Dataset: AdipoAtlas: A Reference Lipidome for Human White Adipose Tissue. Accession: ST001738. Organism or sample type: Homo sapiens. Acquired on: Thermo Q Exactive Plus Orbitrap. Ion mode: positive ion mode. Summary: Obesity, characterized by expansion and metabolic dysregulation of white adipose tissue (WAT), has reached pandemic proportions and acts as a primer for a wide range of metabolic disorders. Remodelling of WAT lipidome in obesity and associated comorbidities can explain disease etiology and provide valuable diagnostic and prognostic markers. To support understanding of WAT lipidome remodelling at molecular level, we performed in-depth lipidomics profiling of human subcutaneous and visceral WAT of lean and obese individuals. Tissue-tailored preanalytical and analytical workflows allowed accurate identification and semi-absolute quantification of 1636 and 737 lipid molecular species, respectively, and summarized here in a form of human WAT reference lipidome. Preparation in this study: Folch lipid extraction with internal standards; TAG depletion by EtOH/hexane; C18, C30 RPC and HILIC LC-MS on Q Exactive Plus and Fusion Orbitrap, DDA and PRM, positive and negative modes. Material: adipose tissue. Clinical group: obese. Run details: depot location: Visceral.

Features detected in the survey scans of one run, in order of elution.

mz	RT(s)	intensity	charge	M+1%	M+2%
577.519	1423	1.4e7	-	-	-
877.848	1423	5.5e6	-	-	-
100.423	1423	6.0e6	-	-	-
883.763	1423	3.6e6	-	-	-
898.733	1424	2.5e6	-	-	-
859.774	1424	2.1e6	1	68	-
158.027	1424	1.2e7	-	-	-
877.759	1424	6.1e6	-	-	-
100.311	1425	4.9e6	-	-	-
876.858	1425	4.5e6	-	-	-
882.759	1425	1.0e7	-	-	-
578.522	1425	5.3e6	-	-	-
100.422	1426	5.9e6	-	-	-
219.198	1426	4.8e6	2	21	-
219.448	1427	2.7e6	-	-	-
881.815	1427	2.3e6	-	-	-
100.311	1428	2.9e7	-	-	-
100.311	1428	1.2e7	-	-	-
877.862	1428	2.9e6	-	-	-
876.756	1429	1.0e7	1	55	-
102.128	1429	2.5e7	-	-	-
100.646	1429	6.3e6	-	-	-
603.534	1430	8.8e6	-	-	-
100.534	1430	8.2e6	-	-	-
100.423	1431	2.9e7	-	-	-
605.541	1431	2.1e6	-	-	-
876.765	1431	6.2e6	1	64	-
902.779	1431	4.0e6	-	-	-
100.423	1432	2.8e7	-	-	-
604.537	1433	3.4e6	-	-	-
100.312	1434	4.8e7	3	18	-
100.534	1434	9.7e6	3	11	-
225.701	1434	2.7e6	-	-	-
907.832	1434	2.7e7	1	25	-
158.027	1434	1.1e7	-	-	-
100.757	1434	4.0e6	-	-	-
100.534	1434	3.5e6	-	-	-
900.800	1434	3.1e6	1	68	-
100.645	1435	3.3e6	-	-	-
906.829	1437	9.4e7	-	-	-
902.863	1437	5.6e6	-	-	-
926.816	1437	1.4e7	1	64	-
100.312	1440	4.1e7	-	-	-
100.423	1440	2.4e7	-	-	-
876.765	1441	4.0e6	-	-	-
902.779	1441	2.8e6	-	-	-
903.866	1442	2.8e6	-	-	-
102.128	1443	1.9e7	-	-	-
158.027	1443	1.7e7	-	-	-
897.730	1444	4.5e6	-	-	-
952.832	1446	8.2e6	1	77	28
910.781	1446	2.6e6	-	-	-
903.867	1447	2.8e6	-	-	-
100.423	1447	2.1e7	-	-	-
882.790	1449	2.9e6	-	-	-
903.772	1450	2.5e6	-	-	-
877.759	1450	2.3e6	-	-	-
102.128	1450	3.4e7	-	-	-
877.849	1451	2.5e6	-	-	-
100.423	1451	2.0e7	-	-	-
141.000	1453	6.2e6	-	-	-
908.805	1453	2.2e6	-	-	-
902.779	1454	2.4e6	-	-	-
158.027	1454	2.1e7	-	-	-
141.000	1454	5.8e6	-	-	-
103.202	1455	6.9e6	-	-	-
103.201	1455	2.6e6	3	12	-
102.128	1455	4.2e7	-	-	-
876.846	1455	3.4e6	-	-	-
903.867	1456	2.4e6	-	-	-
216.085	1456	1.1e7	-	-	-
836.769	1456	2.0e6	1	58	-
933.787	1457	4.3e6	-	-	-
840.791	1457	2.0e6	-	-	-
103.202	1457	8.3e6	-	-	-
103.314	1457	4.9e6	-	-	-
838.785	1458	1.1e7	-	-	-
158.027	1459	2.0e7	-	-	-
874.787	1459	2.1e6	1	70	-
902.863	1459	4.1e6	-	-	-
839.789	1461	5.9e6	-	-	-
158.027	1462	1.9e7	-	-	-
862.785	1462	8.2e6	1	60	-
902.779	1462	2.6e6	-	-	-
100.423	1463	2.4e7	-	-	-
216.085	1463	1.2e7	-	-	-
141.000	1463	6.5e6	-	-	-
902.863	1463	4.5e6	1	57	21
907.772	1464	2.0e7	1	65	21
100.312	1465	3.9e7	-	-	-
100.535	1465	8.0e6	-	-	-
216.085	1465	1.1e7	-	-	-
888.801	1465	4.6e6	1	63	-
903.773	1465	2.6e6	-	-	-
102.128	1466	5.8e7	-	-	-
100.312	1466	3.5e7	-	-	-
100.423	1467	2.4e7	-	-	-
216.085	1468	1.2e7	1	13	-
141.000	1468	6.4e6	-	-	-
103.132	1470	5.2e6	-	-	-
146.980	1471	3.1e6	-	-	-
100.423	1472	1.6e7	-	-	-
141.000	1472	7.4e6	-	-	-
102.128	1473	8.1e7	-	-	-
216.085	1473	1.3e7	-	-	-
832.775	1473	5.7e6	1	58	-
100.423	1475	1.3e7	-	-	-
215.089	1475	2.1e6	-	-	-
158.027	1475	2.4e7	-	-	-
144.982	1475	6.1e6	-	-	-
102.128	1476	9.1e7	1	6	-
216.085	1476	1.2e7	-	-	-
141.000	1476	8.1e6	-	-	-
858.790	1476	1.2e7	1	60	20
100.422	1477	5.0e6	-	-	-
103.202	1477	4.2e6	-	-	-
100.535	1477	4.1e6	-	-	-
601.519	1477	2.2e6	-	-	-
100.312	1479	1.6e7	-	-	-
100.076	1479	4.0e6	-	-	-
102.128	1479	9.5e7	1	7	-
158.027	1479	2.3e7	1	7	-
198.185	1479	1.2e7	-	-	-
103.202	1479	3.4e6	-	-	-
215.089	1479	2.5e6	-	-	-
103.956	1479	2.1e6	-	-	-
923.745	1480	7.0e6	1	69	-
934.791	1482	2.8e6	-	-	-
103.202	1482	2.8e6	-	-	-
216.085	1482	1.3e7	-	-	-
198.185	1483	1.2e7	-	-	-
158.027	1484	2.4e7	-	-	-
100.076	1484	4.1e6	-	-	-
216.085	1484	1.4e7	-	-	-
100.312	1484	9.9e6	-	-	-
144.982	1484	8.1e6	-	-	-
215.089	1484	2.2e6	-	-	-
103.132	1485	7.4e6	-	-	-
159.011	1485	1.9e6	-	-	-
198.185	1486	1.3e7	-	-	-
215.089	1486	2.3e6	-	-	-
214.084	1487	2.1e6	-	-	-
158.027	1488	2.5e7	-	-	-
141.000	1488	8.3e6	-	-	-
808.775	1488	5.2e6	1	56	16
103.956	1489	2.2e6	-	-	-
214.095	1489	2.0e6	-	-	-
835.794	1490	3.2e6	-	-	-
100.076	1490	4.2e6	-	-	-
214.085	1490	2.2e6	-	-	-
870.760	1491	3.8e6	1	32	-
838.785	1491	1.9e7	1	59	18
834.790	1491	5.5e6	-	-	-
216.085	1493	1.4e7	-	-	-
885.730	1493	2.3e6	-	-	-
865.804	1493	7.1e7	-	-	-
869.756	1494	6.2e6	-	-	-
215.089	1495	2.4e6	-	-	-
866.808	1495	2.3e7	1	22	-
103.202	1495	2.4e6	-	-	-
954.848	1496	1.2e7	1	66	25
103.132	1496	7.0e6	-	-	-
158.027	1497	2.2e7	-	-	-
884.806	1497	3.3e6	1	74	-
103.956	1497	2.4e6	-	-	-
916.832	1498	5.8e7	1	64	22
895.772	1498	1.2e7	1	63	-
144.982	1498	7.1e6	-	-	-
910.821	1498	4.1e6	1	62	22
101.869	1498	2.7e6	-	-	-
214.084	1499	2.1e6	-	-	-
101.869	1500	2.6e6	-	-	-
100.076	1500	4.3e6	-	-	-
897.778	1500	2.5e6	-	-	-
159.011	1501	2.2e6	-	-	-
102.128	1502	9.8e7	1	0	-
214.084	1502	2.5e6	-	-	-
216.085	1503	1.3e7	-	-	-
141.000	1503	7.6e6	-	-	-
149.023	1504	2.3e6	-	-	-
911.746	1504	4.9e6	1	60	-
141.000	1505	8.1e6	-	-	-
214.084	1506	2.2e6	-	-	-
198.185	1507	1.4e7	-	-	-
158.027	1508	2.6e7	-	-	-
141.000	1508	7.9e6	-	-	-
214.095	1508	2.2e6	-	-	-
146.980	1509	4.4e6	-	-	-
149.023	1509	2.8e6	-	-	-
103.956	1510	2.7e6	-	-	-
141.000	1513	8.2e6	-	-	-
149.023	1513	2.5e6	-	-	-
141.000	1516	8.1e6	-	-	-
100.076	1516	4.3e6	-	-	-
214.085	1518	2.6e6	-	-	-
146.980	1519	4.7e6	-	-	-
158.027	1519	2.8e7	-	-	-
149.023	1519	2.7e6	-	-	-
141.000	1520	8.8e6	1	8	-
100.076	1520	4.0e6	-	-	-
